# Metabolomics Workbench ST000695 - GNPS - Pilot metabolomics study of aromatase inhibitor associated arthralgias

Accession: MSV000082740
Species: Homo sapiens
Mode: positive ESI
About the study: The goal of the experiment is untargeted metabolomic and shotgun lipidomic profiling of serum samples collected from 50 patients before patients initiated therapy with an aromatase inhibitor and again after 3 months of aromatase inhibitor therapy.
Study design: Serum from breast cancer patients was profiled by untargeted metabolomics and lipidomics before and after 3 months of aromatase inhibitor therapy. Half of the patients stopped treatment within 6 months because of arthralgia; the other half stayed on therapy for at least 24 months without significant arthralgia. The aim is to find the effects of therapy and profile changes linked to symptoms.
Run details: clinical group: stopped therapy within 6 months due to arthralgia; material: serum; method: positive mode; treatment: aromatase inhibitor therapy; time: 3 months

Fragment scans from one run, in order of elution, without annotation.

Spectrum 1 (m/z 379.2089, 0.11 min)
m/z	相対強度 %
95.0864	6.6
149.0244	18.9
154.9313	6.7
172.9404	16.8
196.9462	10.4
198.9574	6.6
214.9544	100.0
232.9534	5.1
232.9668	6.2
233.1873	11.3
251.2036	17.0
256.9663	28.0
256.9992	7.5
257.9647	4.3
258.9450	7.6
258.9661	16.2
275.0025	11.1
292.9141	4.6
318.9639	8.4
319.0287	10.8
326.2335	46.1
336.9373	4.9
344.2488	19.9
362.2522	40.9
379.2041	14.4

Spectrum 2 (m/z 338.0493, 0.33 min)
m/z	相対強度 %
71.0337	22.9
88.0594	17.2
90.0571	4.1
177.0330	100.0
179.0298	96.2
232.0295	8.6
285.0310	14.2

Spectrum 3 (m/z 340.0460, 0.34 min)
m/z	相対強度 %
71.0388	14.8
73.0356	6.1
88.0645	11.2
90.0612	6.9
177.0430	32.5
179.0397	100.0
181.0369	31.0
232.0450	4.2
285.0461	4.6
287.0446	8.1

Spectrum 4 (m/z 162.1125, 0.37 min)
m/z	相対強度 %
57.0362	15.2
58.0640	36.6
59.0710	17.9
60.0796	71.5
85.0246	84.1
102.0857	69.7
103.0334	100.0
120.9599	40.1

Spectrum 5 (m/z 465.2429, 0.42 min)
m/z	相対強度 %
120.9670	4.4
136.9402	51.8
202.9670	15.9
218.9417	35.9
284.9698	24.9
300.9453	82.7
366.9727	3.4
382.9537	6.8
465.2428	100.0

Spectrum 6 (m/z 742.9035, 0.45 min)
m/z	相対強度 %
136.9385	19.9
202.9682	6.8
218.9410	35.4
234.9171	16.3
284.9738	23.2
292.8737	23.7
300.9450	66.0
316.9197	53.6
382.9457	17.8
398.9207	20.3
414.8906	11.4
464.7921	7.6
464.9352	7.6
464.9543	30.0
472.8544	4.6
480.8867	4.6
480.9213	41.6
496.8915	4.7
546.7975	9.8
546.9454	13.6
562.7333	5.0
562.9230	74.8
578.9047	32.4
644.9183	13.4
644.9515	5.3
712.7840	7.5
734.0005	5.7
742.9061	100.0

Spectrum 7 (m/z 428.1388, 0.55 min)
m/z	相対強度 %
59.0496	0.6
89.0601	1.9
101.0947	0.8
145.1195	1.7
159.1367	2.2
177.1118	1.0
189.1458	1.9
191.1200	0.9
203.1637	2.1
239.1411	0.7
294.2126	0.7
411.2974	14.1
419.2997	1.5
428.1396	100.0

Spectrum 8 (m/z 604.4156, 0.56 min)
m/z	相対強度 %
89.0598	2.1
103.0787	3.3
115.1156	2.3
147.1001	3.2
189.1545	6.0
218.1218	3.6
218.1381	2.4
299.1367	9.9
409.1434	2.2
409.1614	9.9
410.1620	44.2
410.1981	2.2
425.1365	2.2
426.1378	7.8
453.1617	2.3
454.1638	17.4
587.3930	7.9
587.4050	9.0
604.4211	100.0

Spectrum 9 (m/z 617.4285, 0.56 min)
m/z	相対強度 %
101.0960	2.2
129.0942	2.0
159.1402	2.8
173.1593	4.3
177.1084	3.5
189.1467	3.6
203.1638	2.5
205.1440	1.9
279.1857	2.2
297.1174	3.8
299.1375	3.8
307.2173	3.1
388.1788	1.7
405.2037	1.8
409.1534	8.3
409.1857	2.7
425.1341	41.5
427.1447	3.6
437.1954	5.5
453.1665	29.7
453.1878	4.7
557.2621	4.2
584.2697	8.5
599.2397	8.1
608.9279	5.4
611.4136	5.4
617.4293	100.0

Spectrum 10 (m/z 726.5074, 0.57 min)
m/z	相対強度 %
387.1826	18.4
414.2108	15.2
415.2068	26.7
425.1321	100.0
432.2430	7.8
437.1777	15.6
438.1978	11.7
453.1636	25.9
454.1754	47.8
455.1588	29.9
483.1789	8.2

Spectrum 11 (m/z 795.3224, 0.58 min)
m/z	相対強度 %
409.1595	100.0
453.1681	19.2
483.1664	4.1
795.3314	16.9

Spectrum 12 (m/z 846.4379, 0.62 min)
m/z	相対強度 %
119.0857	11.9
281.1379	8.0
415.2096	100.0
432.2365	40.1
846.4391	14.8
